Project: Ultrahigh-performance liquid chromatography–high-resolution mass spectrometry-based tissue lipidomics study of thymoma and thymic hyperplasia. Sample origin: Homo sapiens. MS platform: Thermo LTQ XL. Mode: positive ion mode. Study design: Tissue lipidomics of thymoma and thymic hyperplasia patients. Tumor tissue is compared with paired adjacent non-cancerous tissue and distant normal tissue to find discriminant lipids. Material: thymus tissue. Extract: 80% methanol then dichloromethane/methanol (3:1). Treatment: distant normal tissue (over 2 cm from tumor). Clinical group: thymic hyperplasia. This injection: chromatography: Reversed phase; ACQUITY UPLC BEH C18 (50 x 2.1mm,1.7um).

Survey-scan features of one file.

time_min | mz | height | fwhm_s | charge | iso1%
0.77 | 382.295 | 8.0e3 | 5 | - | -
0.77 | 549.339 | 7.2e3 | 5 | - | -
0.77 | 269.088 | 6.9e3 | 5 | - | -
0.77 | 277.215 | 6.8e3 | 5 | - | -
0.79 | 546.280 | 6.0e4 | 5 | - | -
0.79 | 344.279 | 5.4e4 | 5 | - | -
0.79 | 114.065 | 4.1e4 | 9 | - | -
0.79 | 553.311 | 3.5e4 | 5 | - | -
0.79 | 493.312 | 2.8e4 | 5 | - | -
0.79 | 334.214 | 2.5e4 | 8 | - | -
0.79 | 317.114 | 2.1e4 | 4 | - | -
0.79 | 603.289 | 2.1e4 | 5 | - | -
0.79 | 484.382 | 2.1e4 | 5 | - | -
0.79 | 614.327 | 1.8e4 | 4 | - | -
0.79 | 465.342 | 1.6e4 | 5 | - | -
0.79 | 528.408 | 1.6e4 | 6 | - | -
0.79 | 597.337 | 1.6e4 | 5 | - | -
0.79 | 319.226 | 1.3e4 | 5 | - | -
0.79 | 333.182 | 1.3e4 | 4 | - | -
0.79 | 111.091 | 1.2e4 | 8 | - | -
0.79 | 317.208 | 9.3e3 | 5 | - | -
0.79 | 616.459 | 7.1e3 | 4 | - | -
0.81 | 421.234 | 8.0e4 | 5 | 1 | 18
0.81 | 405.260 | 6.2e4 | 4 | - | -
0.81 | 449.286 | 5.4e4 | 5 | - | -
0.81 | 428.335 | 4.9e4 | 4 | - | -
0.81 | 390.110 | 4.6e4 | 5 | - | -
0.81 | 548.273 | 4.3e4 | 5 | - | -
0.81 | 472.361 | 4.2e4 | 4 | - | -
0.81 | 391.108 | 3.2e4 | 4 | - | -
0.81 | 572.295 | 1.9e4 | 6 | - | -
0.81 | 564.245 | 1.7e4 | 4 | - | -
0.81 | 416.334 | 1.6e4 | 5 | - | -
0.81 | 205.085 | 8.5e3 | 5 | - | -
0.82 | 509.286 | 8.1e4 | 5 | 1 | 17
0.82 | 582.293 | 6.1e4 | 4 | 1 | 34
0.82 | 566.319 | 4.9e4 | 4 | 1 | 28
0.82 | 1069.621 | 4.0e4 | 4 | 1 | 72
0.82 | 1051.572 | 2.5e4 | 4 | 1 | 70
0.82 | 384.310 | 2.2e4 | 5 | - | -
0.82 | 799.325 | 2.1e4 | 5 | - | -
0.82 | 502.342 | 2.0e4 | 5 | - | -
0.82 | 284.294 | 1.4e4 | 4 | - | -
0.82 | 440.356 | 1.4e4 | 5 | - | -
0.82 | 1019.609 | 1.4e4 | 4 | - | -
0.82 | 442.350 | 1.1e4 | 5 | - | -
0.84 | 542.321 | 7.9e4 | 9 | 1 | 25
0.84 | 548.296 | 5.4e4 | 7 | 1 | 39
0.84 | 540.246 | 5.2e4 | 5 | - | -
0.84 | 502.242 | 3.3e4 | 5 | - | -
0.84 | 995.604 | 2.2e4 | 6 | 1 | 73
0.84 | 520.281 | 2.0e4 | 6 | - | -
0.84 | 640.344 | 1.7e4 | 6 | - | -
0.84 | 1087.665 | 1.7e4 | 4 | - | -
0.84 | 136.086 | 1.3e4 | 5 | - | -
0.85 | 1063.668 | 7.9e4 | 5 | 1 | 65
0.85 | 526.325 | 3.0e4 | 4 | - | -
0.85 | 125.574 | 2.8e4 | 6 | - | -
0.85 | 198.765 | 2.6e4 | 11 | - | -
0.85 | 418.388 | 2.0e4 | 4 | - | -
0.85 | 361.273 | 1.1e4 | 4 | - | -
0.85 | 532.276 | 1.1e4 | 6 | - | -
0.85 | 1049.578 | 1.1e4 | 4 | - | -
0.85 | 315.393 | 9.9e3 | 9 | - | -
0.85 | 241.473 | 9.7e3 | 11 | - | -
0.85 | 127.800 | 9.6e3 | 4 | - | -
0.85 | 590.423 | 9.1e3 | 4 | - | -
0.85 | 125.825 | 8.8e3 | 5 | - | -
0.85 | 390.320 | 8.0e3 | 9 | - | -
0.85 | 370.294 | 7.6e3 | 12 | - | -
0.86 | 111.510 | 6.7e4 | 4 | - | -
0.86 | 298.346 | 5.3e4 | 4 | - | -
0.86 | 130.086 | 3.0e4 | 8 | - | -
0.86 | 342.372 | 2.9e4 | 4 | - | -
0.86 | 324.289 | 2.2e4 | 6 | - | -
0.86 | 429.283 | 1.7e4 | 12 | - | -
0.86 | 618.166 | 1.7e4 | 11 | - | -
0.86 | 308.279 | 1.6e4 | 4 | - | -
0.86 | 503.261 | 1.6e4 | 6 | - | -
0.86 | 1013.652 | 1.4e4 | 4 | - | -
0.86 | 287.221 | 1.3e4 | 6 | - | -
0.88 | 400.377 | 6.7e4 | 4 | 1 | 19
0.88 | 846.546 | 2.9e4 | 7 | 1 | 64
0.88 | 273.493 | 2.8e4 | 14 | - | -
0.88 | 484.279 | 2.4e4 | 4 | - | -
0.88 | 198.767 | 2.4e4 | 17 | - | -
0.88 | 572.254 | 2.2e4 | 6 | - | -
0.88 | 119.574 | 1.9e4 | 4 | - | -
0.88 | 1066.690 | 1.5e4 | 6 | - | -
0.88 | 524.427 | 6.6e3 | 8 | - | -
0.89 | 1025.579 | 4.9e4 | 4 | - | -
0.89 | 196.879 | 4.0e4 | 4 | - | -
0.89 | 666.394 | 3.1e4 | 4 | 1 | 33
0.89 | 668.410 | 2.6e4 | 6 | - | -
0.89 | 198.763 | 2.6e4 | 18 | - | -
0.89 | 644.492 | 1.9e4 | 4 | - | -
0.89 | 498.282 | 1.7e4 | 5 | - | -
0.89 | 516.247 | 1.5e4 | 4 | - | -
0.89 | 718.428 | 1.4e4 | 6 | - | -
0.89 | 103.111 | 1.2e4 | 8 | - | -
0.91 | 400.341 | 8.0e4 | 4 | 1 | 23
0.91 | 508.338 | 7.2e4 | 5 | 1 | 24
0.91 | 1001.580 | 4.5e4 | 4 | 1 | 55
0.91 | 309.242 | 4.2e4 | 4 | - | -
0.91 | 616.342 | 3.0e4 | 4 | - | -
0.91 | 982.597 | 2.9e4 | 5 | - | -
0.91 | 460.278 | 1.8e4 | 5 | - | -
0.91 | 640.378 | 1.5e4 | 4 | - | -
0.91 | 511.301 | 1.4e4 | 5 | - | -
0.91 | 320.258 | 7.2e3 | 4 | - | -
0.92 | 1015.666 | 7.8e4 | 4 | 1 | 42
0.92 | 610.368 | 4.7e4 | 6 | 1 | 30
0.92 | 1041.682 | 4.4e4 | 4 | 1 | 45
0.92 | 478.331 | 3.6e4 | 10 | - | -
0.92 | 512.414 | 2.7e4 | 5 | - | -
0.92 | 600.465 | 2.5e4 | 4 | - | -
0.92 | 722.456 | 1.9e4 | 6 | - | -
0.92 | 466.292 | 1.8e4 | 4 | - | -
0.92 | 1032.608 | 1.8e4 | 7 | - | -
0.92 | 426.356 | 1.6e4 | 7 | - | -
0.92 | 692.410 | 1.5e4 | 4 | - | -
0.92 | 936.540 | 1.3e4 | 16 | - | -
0.92 | 708.443 | 1.2e4 | 4 | - | -
0.94 | 496.300 | 6.8e4 | 8 | 1 | 30
0.94 | 1007.606 | 3.2e4 | 5 | 1 | 49
0.94 | 1019.624 | 2.8e4 | 5 | 1 | 83
0.94 | 1049.657 | 2.4e4 | 7 | 1 | 74
0.94 | 496.440 | 2.4e4 | 7 | - | -
0.94 | 556.439 | 2.2e4 | 5 | - | -
0.94 | 1067.698 | 1.8e4 | 4 | - | -
0.94 | 479.325 | 1.7e4 | 10 | - | -
0.94 | 506.357 | 1.6e4 | 4 | - | -
0.94 | 184.069 | 1.2e4 | 10 | - | -
0.95 | 468.388 | 3.0e4 | 4 | - | -
0.95 | 650.399 | 2.5e4 | 11 | - | -
0.95 | 636.384 | 2.1e4 | 7 | - | -
0.95 | 522.268 | 1.8e4 | 5 | - | -
0.95 | 566.300 | 1.5e4 | 5 | - | -
0.95 | 496.695 | 9.6e3 | 4 | - | -
0.97 | 110.187 | 5.6e4 | 4 | - | -
0.97 | 124.086 | 5.2e4 | 7 | - | -
0.97 | 497.368 | 3.2e4 | 6 | - | -
0.97 | 504.336 | 2.8e4 | 7 | 1 | 46
0.97 | 1059.636 | 2.3e4 | 4 | - | -
0.97 | 198.771 | 2.2e4 | 4 | - | -
0.97 | 531.336 | 1.8e4 | 4 | - | -
0.97 | 496.822 | 1.7e4 | 5 | - | -
0.97 | 624.383 | 1.7e4 | 9 | - | -
0.97 | 124.337 | 1.6e4 | 6 | - | -
0.97 | 614.482 | 1.3e4 | 7 | - | -
0.97 | 723.460 | 9.7e3 | 10 | - | -
0.98 | 113.078 | 4.8e4 | 4 | - | -
0.98 | 478.319 | 3.3e4 | 12 | - | -
0.98 | 983.606 | 3.1e4 | 5 | - | -
0.98 | 646.405 | 2.9e4 | 5 | 1 | 55
0.98 | 795.071 | 2.2e4 | 6 | - | -
0.98 | 504.343 | 2.0e4 | 10 | - | -
0.98 | 652.416 | 1.9e4 | 6 | - | -
0.98 | 429.275 | 1.8e4 | 5 | - | -
0.98 | 127.276 | 1.7e4 | 4 | - | -
0.98 | 497.626 | 1.6e4 | 5 | - | -
0.98 | 198.774 | 1.6e4 | 6 | - | -
0.98 | 748.473 | 1.5e4 | 7 | - | -
0.98 | 570.455 | 1.3e4 | 5 | - | -
0.98 | 315.387 | 1.3e4 | 5 | - | -
0.98 | 892.516 | 6.1e3 | 12 | - | -
1.00 | 594.374 | 6.7e4 | 10 | 1 | 33
1.00 | 480.321 | 6.4e4 | 8 | 1 | 19
1.00 | 496.385 | 4.8e4 | 7 | - | -
1.00 | 283.741 | 4.5e4 | 16 | - | -
1.00 | 560.309 | 4.1e4 | 7 | - | -
1.00 | 666.430 | 3.7e4 | 6 | 1 | 37
1.00 | 480.334 | 3.3e4 | 5 | - | -
1.00 | 130.590 | 2.8e4 | 7 | - | -
1.00 | 424.361 | 2.3e4 | 7 | - | -
1.00 | 380.336 | 2.0e4 | 6 | - | -
1.00 | 654.429 | 1.8e4 | 4 | - | -
1.00 | 479.330 | 1.6e4 | 9 | - | -
1.00 | 618.154 | 1.6e4 | 5 | - | -
1.00 | 1069.711 | 1.2e4 | 4 | - | -
1.00 | 706.462 | 1.2e4 | 17 | - | -
1.00 | 130.841 | 1.0e4 | 5 | - | -
1.00 | 754.483 | 9.3e3 | 6 | - | -
1.01 | 933.589 | 7.0e4 | 5 | 1 | 54
1.01 | 622.405 | 6.6e4 | 5 | 1 | 32
1.01 | 620.389 | 5.6e4 | 7 | 1 | 45
1.01 | 636.421 | 5.3e4 | 6 | 1 | 37
1.01 | 522.395 | 4.9e4 | 8 | - | -
1.01 | 463.376 | 4.7e4 | 5 | - | -
1.01 | 326.304 | 3.1e4 | 7 | - | -
1.01 | 895.535 | 1.6e4 | 5 | - | -
1.01 | 672.419 | 1.5e4 | 6 | - | -
1.01 | 664.416 | 1.4e4 | 8 | - | -
1.01 | 876.521 | 1.3e4 | 11 | - | -
1.01 | 1142.271 | 1.2e4 | 12 | - | -
1.01 | 578.342 | 1.2e4 | 11 | - | -
1.01 | 920.547 | 1.1e4 | 14 | - | -
1.01 | 958.592 | 1.1e4 | 7 | - | -
1.01 | 445.366 | 1.0e4 | 4 | - | -
1.01 | 241.468 | 9.9e3 | 5 | - | -
1.01 | 676.414 | 8.9e3 | 7 | - | -
1.01 | 196.801 | 8.3e3 | 10 | - | -
1.01 | 651.404 | 7.8e3 | 9 | - | -
1.03 | 896.545 | 5.3e4 | 7 | 1 | 34
1.03 | 196.882 | 4.1e4 | 9 | - | -
1.03 | 312.362 | 3.0e4 | 4 | - | -
1.03 | 648.421 | 2.6e4 | 7 | - | -
1.03 | 692.446 | 2.4e4 | 9 | 1 | 42
1.03 | 680.446 | 2.2e4 | 5 | - | -
1.03 | 482.402 | 2.0e4 | 4 | - | -
1.03 | 336.310 | 1.9e4 | 5 | - | -
1.03 | 902.536 | 1.8e4 | 6 | - | -
1.03 | 120.078 | 1.7e4 | 5 | - | -
1.03 | 526.428 | 1.7e4 | 9 | - | -
1.03 | 550.269 | 1.6e4 | 5 | - | -
1.03 | 1003.595 | 1.1e4 | 8 | - | -
1.03 | 690.431 | 1.0e4 | 6 | - | -
1.03 | 962.556 | 9.3e3 | 10 | - | -
1.03 | 196.961 | 8.6e3 | 9 | - | -
1.04 | 402.393 | 5.7e4 | 5 | 1 | 25
1.04 | 662.436 | 4.1e4 | 5 | - | -
1.04 | 860.524 | 3.3e4 | 13 | - | -
1.04 | 910.524 | 2.3e4 | 9 | 1 | 65
1.04 | 922.562 | 1.9e4 | 13 | 1 | 72
1.04 | 556.337 | 1.8e4 | 6 | - | -
1.04 | 882.567 | 1.6e4 | 14 | - | -
1.04 | 148.060 | 1.2e4 | 13 | - | -
1.04 | 606.373 | 1.2e4 | 8 | - | -
1.04 | 463.296 | 8.9e3 | 7 | - | -
1.06 | 438.377 | 2.8e4 | 5 | - | -
1.06 | 1080.632 | 2.1e4 | 5 | 1 | 53
1.06 | 337.273 | 2.0e4 | 4 | - | -
1.06 | 894.528 | 2.0e4 | 7 | - | -
1.06 | 880.536 | 1.9e4 | 11 | - | -
1.06 | 204.122 | 1.5e4 | 14 | - | -
1.06 | 292.284 | 1.3e4 | 4 | - | -
1.06 | 415.210 | 9.9e3 | 15 | - | -
1.06 | 580.359 | 8.9e3 | 4 | - | -
1.07 | 297.290 | 8.2e4 | 5 | 1 | 13
1.07 | 866.572 | 4.5e4 | 10 | 1 | 55
1.07 | 574.384 | 2.6e4 | 6 | 1 | 36
1.07 | 394.351 | 2.6e4 | 6 | - | -
1.07 | 1005.610 | 1.7e4 | 5 | 1 | 45
1.07 | 838.540 | 1.5e4 | 12 | - | -
1.07 | 746.456 | 1.2e4 | 6 | - | -
1.07 | 932.581 | 1.1e4 | 19 | - | -
1.07 | 175.118 | 1.1e4 | 13 | - | -
1.07 | 877.524 | 6.0e3 | 10 | - | -
1.09 | 536.369 | 5.3e4 | 6 | 1 | 27
1.09 | 582.205 | 3.4e4 | 5 | 1 | 39
1.09 | 696.441 | 2.4e4 | 7 | 1 | 37
1.09 | 196.879 | 2.3e4 | 8 | - | -
1.09 | 384.346 | 2.0e4 | 13 | 1 | 28
1.09 | 382.439 | 1.8e4 | 6 | - | -
1.09 | 861.527 | 1.4e4 | 13 | - | -
1.09 | 537.147 | 1.1e4 | 5 | - | -
1.09 | 716.549 | 1.1e4 | 4 | - | -
1.09 | 782.478 | 8.9e3 | 13 | - | -
1.09 | 400.304 | 7.9e3 | 13 | - | -
1.10 | 172.115 | 1.9e4 | 3 | - | -
1.10 | 350.325 | 1.9e4 | 6 | - | -
1.10 | 408.291 | 1.8e4 | 5 | - | -
1.10 | 377.210 | 1.4e4 | 4 | - | -
1.10 | 914.511 | 1.1e4 | 7 | - | -
1.10 | 216.063 | 1.0e4 | 15 | - | -
1.10 | 720.441 | 7.8e3 | 13 | - | -
1.10 | 371.361 | 6.3e3 | 4 | - | -
1.12 | 532.337 | 8.0e4 | 7 | 1 | 35
1.12 | 438.296 | 4.7e4 | 6 | - | -
1.12 | 694.425 | 2.8e4 | 7 | 1 | 46
1.12 | 314.341 | 2.3e4 | 5 | - | -
1.12 | 840.556 | 2.2e4 | 8 | 1 | 56
1.12 | 354.335 | 1.7e4 | 6 | - | -
1.12 | 606.410 | 1.5e4 | 9 | 1 | 41
1.12 | 845.532 | 1.1e4 | 10 | - | -
1.12 | 712.002 | 9.2e3 | 4 | - | -
1.12 | 362.325 | 7.4e3 | 12 | - | -
1.12 | 732.443 | 7.0e3 | 7 | - | -
1.12 | 698.517 | 6.5e3 | 6 | - | -
1.12 | 669.414 | 6.4e3 | 6 | - | -
1.12 | 676.416 | 6.4e3 | 8 | - | -
1.12 | 842.515 | 6.3e3 | 6 | - | -
1.13 | 904.551 | 7.9e4 | 12 | 1 | 43
1.13 | 552.327 | 5.8e4 | 9 | 1 | 23
1.13 | 834.583 | 5.4e4 | 6 | 1 | 45
1.13 | 468.307 | 5.2e4 | 10 | 1 | 25
1.13 | 678.431 | 2.6e4 | 14 | 1 | 49
1.13 | 806.550 | 2.5e4 | 6 | 1 | 48
1.13 | 454.387 | 1.6e4 | 6 | - | -
1.13 | 880.587 | 1.5e4 | 7 | - | -
1.13 | 464.311 | 1.4e4 | 5 | - | -
1.13 | 628.496 | 1.1e4 | 6 | - | -
1.13 | 667.476 | 1.1e4 | 6 | 2 | 99
1.13 | 736.472 | 8.5e3 | 9 | - | -
1.13 | 126.102 | 7.3e3 | 22 | - | -
1.13 | 718.462 | 7.2e3 | 9 | - | -
1.13 | 632.425 | 6.9e3 | 5 | - | -
1.15 | 318.299 | 6.8e4 | 15 | - | -
1.15 | 862.541 | 3.4e4 | 12 | 1 | 60
1.15 | 682.426 | 1.9e4 | 6 | 1 | 36
1.15 | 270.315 | 1.8e4 | 6 | - | -
1.15 | 910.597 | 1.7e4 | 8 | 1 | 44
1.15 | 886.539 | 1.7e4 | 15 | 1 | 71
1.15 | 702.467 | 1.7e4 | 6 | 1 | 45
1.15 | 600.400 | 1.7e4 | 6 | - | -
1.15 | 534.389 | 1.6e4 | 5 | - | -
1.15 | 1000.556 | 1.6e4 | 20 | 1 | 78
1.15 | 654.395 | 1.6e4 | 6 | - | -
1.15 | 700.451 | 1.4e4 | 6 | 1 | 49
1.15 | 634.406 | 1.4e4 | 7 | 1 | 36
1.15 | 708.442 | 1.3e4 | 7 | - | -
1.15 | 652.379 | 1.3e4 | 8 | - | -
1.15 | 726.453 | 1.2e4 | 6 | - | -
1.15 | 584.471 | 1.1e4 | 7 | - | -
1.15 | 436.340 | 9.1e3 | 12 | - | -
1.15 | 608.425 | 8.2e3 | 4 | - | -
1.15 | 680.409 | 7.0e3 | 10 | - | -
1.15 | 530.356 | 6.8e3 | 6 | - | -
1.15 | 900.590 | 6.7e3 | 5 | - | -
1.15 | 724.473 | 6.7e3 | 7 | - | -
1.15 | 839.544 | 6.3e3 | 9 | - | -
1.16 | 638.400 | 7.1e4 | 5 | 1 | 25
1.16 | 890.571 | 4.8e4 | 14 | 1 | 45
1.16 | 466.328 | 4.7e4 | 6 | 1 | 17
1.16 | 870.546 | 2.4e4 | 12 | - | -
1.16 | 844.529 | 2.2e4 | 15 | - | -
1.16 | 854.550 | 2.2e4 | 6 | - | -
1.16 | 750.488 | 1.8e4 | 6 | 1 | 44
1.16 | 540.445 | 1.7e4 | 6 | - | -
1.16 | 452.392 | 1.4e4 | 7 | - | -
1.16 | 889.558 | 1.3e4 | 13 | - | -
1.16 | 645.462 | 1.2e4 | 4 | - | -
1.16 | 504.297 | 1.1e4 | 8 | - | -
1.16 | 566.378 | 1.1e4 | 7 | - | -
1.16 | 374.361 | 9.7e3 | 16 | - | -
1.16 | 623.449 | 9.7e3 | 4 | - | -
1.16 | 598.259 | 8.8e3 | 32 | - | -
1.16 | 672.456 | 8.7e3 | 7 | - | -
1.16 | 429.403 | 8.2e3 | 8 | - | -
1.16 | 860.559 | 8.0e3 | 6 | - | -
1.16 | 734.457 | 7.8e3 | 9 | - | -
1.16 | 750.451 | 7.6e3 | 10 | - | -
1.16 | 665.418 | 7.2e3 | 8 | - | -
1.16 | 909.584 | 7.1e3 | 9 | - | -
1.16 | 804.507 | 6.4e3 | 11 | - | -
1.18 | 354.310 | 6.2e4 | 6 | 1 | 17
1.18 | 558.352 | 4.6e4 | 6 | 1 | 24
1.18 | 862.504 | 1.9e4 | 14 | 1 | 65
1.18 | 710.457 | 1.8e4 | 7 | - | -
1.18 | 878.568 | 1.6e4 | 11 | 1 | 51
1.18 | 601.436 | 1.3e4 | 5 | - | -
1.18 | 608.389 | 1.3e4 | 5 | - | -
1.18 | 626.400 | 1.2e4 | 5 | - | -
1.18 | 422.346 | 1.2e4 | 5 | - | -
1.18 | 930.566 | 1.0e4 | 15 | - | -
1.18 | 892.551 | 9.9e3 | 11 | - | -
1.18 | 940.572 | 8.9e3 | 21 | - | -
1.18 | 906.597 | 8.4e3 | 6 | - | -
1.18 | 890.533 | 6.2e3 | 8 | - | -
1.18 | 898.577 | 6.0e3 | 8 | - | -
1.18 | 828.498 | 6.0e3 | 21 | - | -
1.20 | 804.534 | 2.5e4 | 14 | - | -
1.20 | 680.448 | 2.0e4 | 6 | 1 | 43
1.20 | 196.882 | 1.9e4 | 4 | - | -
1.20 | 596.353 | 1.8e4 | 6 | - | -
1.20 | 506.419 | 1.7e4 | 5 | - | -
1.20 | 408.367 | 1.3e4 | 11 | - | -
1.20 | 579.423 | 1.1e4 | 5 | - | -
1.20 | 848.526 | 9.4e3 | 18 | - | -
1.20 | 678.469 | 7.3e3 | 7 | - | -
1.20 | 788.541 | 6.5e3 | 8 | - | -
1.21 | 431.383 | 2.6e4 | 5 | - | -
1.21 | 511.518 | 1.7e4 | 4 | - | -
1.21 | 506.356 | 1.7e4 | 8 | - | -
1.21 | 328.320 | 1.0e4 | 5 | - | -
1.21 | 230.247 | 9.8e3 | 16 | - | -
1.21 | 273.290 | 9.5e3 | 5 | - | -
1.23 | 228.195 | 8.0e4 | 5 | 1 | 9
1.23 | 525.389 | 2.0e4 | 7 | - | -
1.23 | 131.094 | 1.6e4 | 7 | - | -
1.23 | 319.303 | 1.1e4 | 26 | - | -
1.23 | 272.258 | 7.3e3 | 26 | - | -
1.23 | 495.325 | 7.0e3 | 17 | - | -
1.23 | 832.546 | 6.5e3 | 4 | - | -
1.23 | 368.424 | 6.1e3 | 25 | - | -
1.24 | 448.184 | 4.5e4 | 6 | 1 | 24
1.24 | 371.100 | 2.6e4 | 6 | - | -
1.24 | 196.880 | 2.5e4 | 4 | - | -
1.24 | 398.434 | 2.5e4 | 5 | - | -
1.24 | 562.324 | 2.3e4 | 6 | 1 | 28
1.24 | 1071.687 | 1.8e4 | 5 | - | -
1.24 | 1025.653 | 1.7e4 | 6 | 1 | 50
1.24 | 1073.746 | 1.6e4 | 5 | 1 | 51
1.24 | 694.461 | 1.5e4 | 7 | 1 | 38
1.24 | 594.331 | 1.4e4 | 6 | - | -
1.24 | 1045.720 | 9.8e3 | 6 | - | -
1.24 | 1003.667 | 9.7e3 | 8 | - | -
1.24 | 965.854 | 7.9e3 | 8 | - | -
1.24 | 561.532 | 7.0e3 | 13 | - | -
1.26 | 524.345 | 3.7e4 | 7 | 1 | 52
